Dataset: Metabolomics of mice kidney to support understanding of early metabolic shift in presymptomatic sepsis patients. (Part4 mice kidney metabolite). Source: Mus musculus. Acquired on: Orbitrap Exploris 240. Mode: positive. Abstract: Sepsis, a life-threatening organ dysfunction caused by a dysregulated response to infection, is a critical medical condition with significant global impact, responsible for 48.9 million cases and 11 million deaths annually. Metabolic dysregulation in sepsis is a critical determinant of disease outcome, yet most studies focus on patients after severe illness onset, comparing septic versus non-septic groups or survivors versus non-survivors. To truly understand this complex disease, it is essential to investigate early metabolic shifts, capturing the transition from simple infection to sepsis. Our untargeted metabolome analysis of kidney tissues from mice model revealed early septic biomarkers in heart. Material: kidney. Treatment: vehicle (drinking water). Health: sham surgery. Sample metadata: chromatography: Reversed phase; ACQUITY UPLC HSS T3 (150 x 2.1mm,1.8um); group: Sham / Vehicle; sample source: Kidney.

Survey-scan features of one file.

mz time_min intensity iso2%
461.899 6.44 5.4e5 -
653.866 6.44 5.2e5 -
407.229 6.44 5.0e5 -
430.209 6.44 4.9e5 -
807.063 6.44 4.6e5 -
691.863 6.44 4.0e5 -
672.888 6.44 3.9e5 -
559.313 6.44 3.7e5 -
581.625 6.44 3.6e5 -
699.389 6.44 2.8e5 -
504.259 6.45 2.7e6 -
504.510 6.45 2.6e6 -
302.208 6.45 2.5e6 -
701.912 6.45 9.6e5 -
180.065 6.45 7.2e5 -
778.938 6.45 4.8e5 -
519.628 6.45 4.5e5 -
515.283 6.45 4.2e5 -
590.319 6.45 3.7e5 -
689.983 6.45 3.3e5 -
272.089 6.46 1.7e6 -
281.150 6.46 1.2e6 -
526.833 6.46 9.5e5 -
686.847 6.46 8.6e5 -
202.180 6.46 7.2e5 -
184.097 6.46 6.4e5 -
198.112 6.46 5.6e5 -
683.028 6.46 5.5e5 -
528.291 6.46 5.3e5 -
609.333 6.46 4.9e5 -
260.130 6.46 2.9e5 -
334.141 6.46 2.8e5 -
733.903 6.47 2.7e6 -
694.342 6.47 2.6e6 -
795.110 6.47 2.6e6 -
536.308 6.47 1.9e6 -
760.766 6.47 1.3e6 -
786.061 6.47 1.2e6 -
675.972 6.47 7.9e5 -
583.377 6.47 7.5e5 -
